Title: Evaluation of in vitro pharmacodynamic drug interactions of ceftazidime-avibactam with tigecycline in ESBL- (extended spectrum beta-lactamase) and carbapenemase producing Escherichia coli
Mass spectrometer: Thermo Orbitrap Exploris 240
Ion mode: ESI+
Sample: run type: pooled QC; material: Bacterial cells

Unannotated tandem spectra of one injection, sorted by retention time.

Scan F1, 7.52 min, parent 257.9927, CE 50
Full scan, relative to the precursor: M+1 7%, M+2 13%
<peaks>
70.0651 <100>
71.0683 <56>
98.0963 <66>
160.0371 <55>
</peaks>

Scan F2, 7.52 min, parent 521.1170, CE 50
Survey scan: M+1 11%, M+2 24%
<peaks>
113.9088 <21>
126.4529 <21>
228.4055 <100>
228.4355 <40>
239.6536 <19>
265.0348 <64>
295.0458 <51>
</peaks>

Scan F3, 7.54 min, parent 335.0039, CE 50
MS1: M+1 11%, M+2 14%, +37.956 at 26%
<peaks>
52.0152 <64>
72.8790 <55>
205.9627 <100>
250.2625 <58>
</peaks>

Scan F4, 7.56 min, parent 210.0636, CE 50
<peaks>
71.0685 <97>
85.2046 <86>
96.3223 <89>
97.3527 <82>
110.0260 <87>
147.2350 <100>
158.5291 <84>
</peaks>

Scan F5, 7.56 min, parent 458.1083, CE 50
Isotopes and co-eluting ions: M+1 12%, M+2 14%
<peaks>
137.1223 <33>
148.8432 <29>
243.9188 <100>
414.0867 <42>
</peaks>

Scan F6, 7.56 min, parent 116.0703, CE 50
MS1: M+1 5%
<peaks>
70.0650 <100>
116.0705 <22>
</peaks>

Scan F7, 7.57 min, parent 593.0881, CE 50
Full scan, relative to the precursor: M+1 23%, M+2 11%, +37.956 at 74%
<peaks>
94.6388 <11>
100.4418 <9>
109.8252 <10>
136.1756 <11>
228.4173 <100>
282.5880 <10>
392.7546 <10>
</peaks>

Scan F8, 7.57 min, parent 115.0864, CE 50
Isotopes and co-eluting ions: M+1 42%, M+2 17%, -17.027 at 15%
<peaks>
70.0650 <100>
115.0864 <7>
</peaks>

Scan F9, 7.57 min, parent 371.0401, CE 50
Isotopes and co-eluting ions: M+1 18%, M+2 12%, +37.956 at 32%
<peaks>
84.0807 <100>
92.0188 <41>
105.0174 <35>
129.1017 <73>
198.2381 <32>
</peaks>

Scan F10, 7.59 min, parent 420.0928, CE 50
<peaks>
69.0911 <94>
137.9211 <100>
270.9526 <79>
310.2219 <93>
</peaks>

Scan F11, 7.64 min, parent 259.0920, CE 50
<peaks>
73.8005 <38>
83.4103 <33>
83.4166 <34>
84.0445 <100>
118.3703 <32>
156.0849 <73>
228.4286 <72>
</peaks>

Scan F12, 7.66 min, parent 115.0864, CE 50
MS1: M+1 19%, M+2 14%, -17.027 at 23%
<peaks>
70.0650 <100>
115.0865 <6>
</peaks>

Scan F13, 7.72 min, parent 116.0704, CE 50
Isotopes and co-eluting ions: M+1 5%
<peaks>
70.0650 <100>
116.0704 <21>
</peaks>

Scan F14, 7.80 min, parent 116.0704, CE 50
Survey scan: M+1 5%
<peaks>
70.0650 <100>
116.0705 <23>
</peaks>

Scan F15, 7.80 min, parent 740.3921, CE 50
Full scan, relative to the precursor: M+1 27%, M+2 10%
<peaks>
127.0865 <100>
143.0823 <32>
155.0817 <85>
183.1492 <53>
286.1767 <42>
300.7282 <30>
304.8818 <29>
598.3173 <35>
</peaks>

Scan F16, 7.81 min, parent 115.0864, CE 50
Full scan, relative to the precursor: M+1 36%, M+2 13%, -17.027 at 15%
<peaks>
70.0650 <100>
115.0869 <5>
</peaks>

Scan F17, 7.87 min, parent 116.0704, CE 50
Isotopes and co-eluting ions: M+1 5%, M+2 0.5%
<peaks>
70.0650 <100>
116.0705 <19>
</peaks>

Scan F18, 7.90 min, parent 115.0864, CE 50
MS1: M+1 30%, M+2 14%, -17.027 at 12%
<peaks>
70.0650 <100>
115.0864 <6>
</peaks>

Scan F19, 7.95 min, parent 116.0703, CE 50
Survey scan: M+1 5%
<peaks>
70.0650 <100>
116.0704 <20>
</peaks>

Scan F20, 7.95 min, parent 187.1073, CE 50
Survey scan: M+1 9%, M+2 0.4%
<peaks>
70.0650 <100>
187.1073 <3>
</peaks>

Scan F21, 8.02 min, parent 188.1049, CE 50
<peaks>
70.0650 <100>
71.0683 <85>
</peaks>

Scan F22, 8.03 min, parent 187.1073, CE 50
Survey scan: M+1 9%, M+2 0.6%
<peaks>
70.0650 <100>
187.1075 <4>
</peaks>

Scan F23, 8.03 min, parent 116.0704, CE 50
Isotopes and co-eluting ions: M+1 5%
<peaks>
70.0650 <100>
116.0704 <20>
</peaks>

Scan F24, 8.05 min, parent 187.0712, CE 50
<peaks>
70.0650 <100>
</peaks>

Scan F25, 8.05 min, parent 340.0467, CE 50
<peaks>
70.0649 <100>
110.0710 <63>
142.1283 <38>
181.1338 <55>
208.7599 <42>
</peaks>

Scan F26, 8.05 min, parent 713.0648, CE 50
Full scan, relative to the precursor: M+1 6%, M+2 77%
<peaks>
228.4068 <92>
228.4305 <100>
262.9476 <59>
308.7770 <72>
</peaks>

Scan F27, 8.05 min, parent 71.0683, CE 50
<peaks>
54.0929 <2>
55.0540 <4>
57.0662 <2>
71.0683 <100>
</peaks>

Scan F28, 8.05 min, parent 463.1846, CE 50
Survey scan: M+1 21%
<peaks>
94.4034 <4>
133.6409 <4>
211.3846 <4>
228.3880 <6>
228.4174 <100>
298.4815 <4>
</peaks>

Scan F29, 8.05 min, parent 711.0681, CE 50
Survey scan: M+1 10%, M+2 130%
<peaks>
100.6006 <10>
208.8337 <10>
209.0443 <10>
214.8961 <10>
228.4064 <100>
228.4383 <35>
306.6331 <12>
389.6217 <12>
</peaks>

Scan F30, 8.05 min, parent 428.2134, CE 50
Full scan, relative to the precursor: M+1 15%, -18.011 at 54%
<peaks>
70.0648 <100>
86.0966 <37>
339.2087 <39>
398.6806 <34>
</peaks>

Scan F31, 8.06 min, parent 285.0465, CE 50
<peaks>
53.0545 <5>
56.8567 <5>
57.2947 <4>
74.7328 <4>
104.5935 <4>
128.0010 <4>
140.1434 <7>
140.4890 <4>
228.4177 <100>
228.4438 <7>
</peaks>

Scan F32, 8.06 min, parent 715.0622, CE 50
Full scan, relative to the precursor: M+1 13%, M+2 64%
<peaks>
77.3934 <15>
101.6510 <15>
228.4247 <100>
600.9300 <16>
</peaks>

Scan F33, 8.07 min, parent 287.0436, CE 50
<peaks>
57.1709 <18>
81.7201 <17>
84.0440 <16>
156.7314 <16>
165.8555 <20>
205.7989 <16>
228.3993 <54>
228.4303 <100>
</peaks>

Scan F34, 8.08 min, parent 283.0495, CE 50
<peaks>
95.4929 <29>
101.8606 <32>
105.7409 <30>
158.0184 <31>
228.4140 <100>
239.4249 <35>
</peaks>

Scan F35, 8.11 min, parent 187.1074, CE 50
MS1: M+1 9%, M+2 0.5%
<peaks>
70.0650 <100>
187.1073 <3>
</peaks>

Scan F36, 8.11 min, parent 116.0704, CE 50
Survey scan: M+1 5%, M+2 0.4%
<peaks>
70.0650 <100>
116.0705 <20>
</peaks>

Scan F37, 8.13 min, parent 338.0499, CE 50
<peaks>
59.9648 <30>
71.5328 <35>
91.3337 <35>
156.5215 <34>
215.2657 <40>
215.6993 <38>
228.4036 <100>
228.4331 <59>
</peaks>

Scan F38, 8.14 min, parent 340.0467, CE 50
<peaks>
70.0652 <35>
70.9311 <33>
107.9719 <31>
110.0713 <100>
163.8042 <28>
</peaks>

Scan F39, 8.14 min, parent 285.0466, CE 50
<peaks>
87.0439 <63>
126.0553 <53>
128.8671 <44>
140.1433 <100>
156.1702 <43>
159.1274 <40>
</peaks>

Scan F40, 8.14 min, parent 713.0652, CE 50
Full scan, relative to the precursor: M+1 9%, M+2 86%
<peaks>
81.3652 <23>
85.2193 <22>
106.8733 <22>
136.6940 <22>
228.4259 <100>
</peaks>

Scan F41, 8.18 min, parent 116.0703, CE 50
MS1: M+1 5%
<peaks>
70.0650 <100>
116.0704 <22>
</peaks>

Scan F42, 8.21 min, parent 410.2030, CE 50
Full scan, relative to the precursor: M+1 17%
<peaks>
51.7078 <21>
81.6219 <19>
133.7297 <22>
160.3539 <24>
165.6104 <21>
168.8288 <18>
228.4074 <100>
228.4383 <43>
273.7920 <28>
</peaks>

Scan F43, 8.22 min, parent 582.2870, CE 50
<peaks>
61.9074 <63>
174.0147 <100>
386.3098 <96>
416.7367 <78>
</peaks>

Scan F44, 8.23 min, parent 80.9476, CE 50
<peaks>
45.0425 <1>
45.2252 <1>
46.3645 <1>
50.5998 <1>
52.5341 <1>
53.6981 <1>
80.9477 <100>
</peaks>

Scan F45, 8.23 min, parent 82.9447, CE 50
<peaks>
43.3834 <3>
43.9153 <3>
56.4555 <3>
82.9447 <100>
</peaks>

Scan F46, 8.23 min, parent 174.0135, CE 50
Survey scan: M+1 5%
<peaks>
67.1584 <21>
87.6431 <23>
95.3112 <32>
128.3281 <25>
174.0138 <100>
</peaks>

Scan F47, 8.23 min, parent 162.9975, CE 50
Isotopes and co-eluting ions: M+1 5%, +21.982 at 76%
<peaks>
55.0764 <6>
62.9816 <100>
114.1374 <5>
162.9979 <15>
</peaks>

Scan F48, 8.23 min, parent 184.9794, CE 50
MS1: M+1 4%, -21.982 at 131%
<peaks>
59.2857 <12>
62.9817 <100>
82.1743 <11>
94.9024 <15>
112.6565 <11>
140.2382 <12>
184.9801 <71>
</peaks>

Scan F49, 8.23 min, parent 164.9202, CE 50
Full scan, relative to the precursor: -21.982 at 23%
<peaks>
85.0244 <32>
91.0540 <40>
95.0489 <100>
119.0490 <84>
123.0440 <97>
164.9203 <45>
</peaks>

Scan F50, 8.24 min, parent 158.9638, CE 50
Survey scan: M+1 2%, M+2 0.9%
<peaks>
90.9764 <100>
</peaks>

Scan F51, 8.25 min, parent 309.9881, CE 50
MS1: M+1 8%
<peaks>
62.9441 <4>
163.3189 <4>
174.0136 <100>
195.9952 <23>
228.4173 <88>
</peaks>

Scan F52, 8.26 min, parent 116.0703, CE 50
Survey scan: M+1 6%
<peaks>
70.0650 <100>
116.0704 <20>
</peaks>

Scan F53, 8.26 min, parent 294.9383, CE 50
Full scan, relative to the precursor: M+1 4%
<peaks>
61.8812 <5>
90.9765 <100>
112.4600 <5>
158.9640 <11>
228.4040 <77>
228.4367 <42>
234.6681 <6>
239.1335 <5>
</peaks>

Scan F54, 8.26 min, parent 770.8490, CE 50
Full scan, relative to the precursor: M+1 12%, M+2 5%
<peaks>
90.9765 <100>
158.9636 <47>
226.9512 <92>
</peaks>

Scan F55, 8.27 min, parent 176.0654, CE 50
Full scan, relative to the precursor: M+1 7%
<peaks>
50.8219 <25>
55.5436 <21>
56.4459 <21>
73.3263 <20>
96.8876 <23>
176.0652 <100>
</peaks>

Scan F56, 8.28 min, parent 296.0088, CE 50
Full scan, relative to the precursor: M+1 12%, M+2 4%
<peaks>
95.4714 <4>
108.5930 <4>
115.3216 <4>
149.4865 <5>
160.0343 <100>
199.1014 <5>
228.4251 <30>
</peaks>

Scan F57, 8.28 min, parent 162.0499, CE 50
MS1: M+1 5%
<peaks>
41.4330 <34>
42.7312 <37>
58.1200 <32>
66.2184 <38>
66.3337 <40>
102.3464 <38>
106.6250 <37>
162.0504 <100>
</peaks>

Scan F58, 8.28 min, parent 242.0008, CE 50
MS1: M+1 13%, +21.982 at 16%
<peaks>
74.8803 <26>
84.0807 <96>
86.0962 <56>
141.1023 <63>
174.0141 <49>
197.1664 <30>
225.1231 <63>
225.1593 <100>
</peaks>

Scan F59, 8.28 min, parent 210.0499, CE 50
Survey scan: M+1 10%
<peaks>
101.9194 <29>
164.2132 <32>
165.1050 <25>
210.0508 <100>
</peaks>

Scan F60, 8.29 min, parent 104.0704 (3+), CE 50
<peaks>
52.9235 <9>
56.0494 <100>
58.0652 <14>
58.2977 <8>
61.0105 <93>
67.2475 <8>
87.0439 <18>
228.4088 <25>
228.4346 <11>
263.6095 <8>
281.9573 <9>
</peaks>

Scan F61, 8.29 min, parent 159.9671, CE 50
<peaks>
62.4440 <63>
73.4498 <53>
75.1178 <80>
90.9770 <100>
91.9801 <86>
</peaks>

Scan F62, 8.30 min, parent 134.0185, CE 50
<peaks>
67.9090 <86>
76.4863 <96>
105.4240 <100>
</peaks>

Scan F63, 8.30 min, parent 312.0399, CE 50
<peaks>
53.8525 <9>
107.2427 <10>
138.1938 <10>
159.0959 <9>
176.0654 <100>
197.8384 <11>
228.4050 <58>
228.4357 <27>
</peaks>

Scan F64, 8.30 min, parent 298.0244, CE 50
<peaks>
78.9765 <17>
162.0500 <100>
187.8445 <16>
198.4696 <16>
228.4038 <79>
228.4355 <42>
</peaks>

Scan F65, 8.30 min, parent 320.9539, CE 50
<peaks>
51.0982 <15>
52.1986 <17>
56.6168 <16>
78.5349 <18>
129.7566 <16>
157.1542 <18>
184.9791 <56>
228.4010 <93>
228.4333 <100>
</peaks>

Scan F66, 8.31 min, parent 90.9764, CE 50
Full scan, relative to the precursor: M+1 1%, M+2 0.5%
<peaks>
50.8747 <34>
90.9766 <100>
</peaks>

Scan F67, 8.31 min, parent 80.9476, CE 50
<peaks>
45.7277 <1>
59.7885 <1>
67.8341 <1>
79.0847 <1>
80.9477 <100>
</peaks>

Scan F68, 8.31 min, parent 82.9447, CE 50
<peaks>
48.4190 <4>
62.1684 <4>
80.1265 <4>
80.3713 <4>
82.9446 <100>
</peaks>

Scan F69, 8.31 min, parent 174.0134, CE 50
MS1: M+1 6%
<peaks>
62.7032 <51>
85.9840 <54>
141.3067 <56>
174.0145 <100>
</peaks>

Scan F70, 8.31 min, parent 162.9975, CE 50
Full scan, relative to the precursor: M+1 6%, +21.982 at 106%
<peaks>
40.9099 <34>
53.9294 <32>
62.9818 <100>
68.3954 <32>
73.6348 <34>
84.4952 <32>
143.3442 <30>
</peaks>

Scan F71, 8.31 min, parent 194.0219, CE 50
<peaks>
45.6247 <80>
46.3167 <74>
60.7459 <78>
61.2677 <72>
61.6679 <79>
138.4593 <86>
158.7542 <95>
194.0204 <100>
</peaks>

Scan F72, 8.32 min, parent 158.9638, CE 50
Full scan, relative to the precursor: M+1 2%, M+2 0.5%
<peaks>
90.9765 <100>
</peaks>

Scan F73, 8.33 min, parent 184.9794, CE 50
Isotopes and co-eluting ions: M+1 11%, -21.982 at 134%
<peaks>
62.9816 <100>
67.7419 <77>
68.0509 <91>
91.1999 <73>
91.6069 <76>
139.8281 <81>
</peaks>

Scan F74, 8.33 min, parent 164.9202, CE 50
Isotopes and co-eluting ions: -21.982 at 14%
<peaks>
91.0545 <41>
95.0492 <68>
123.0447 <100>
164.9195 <80>
</peaks>
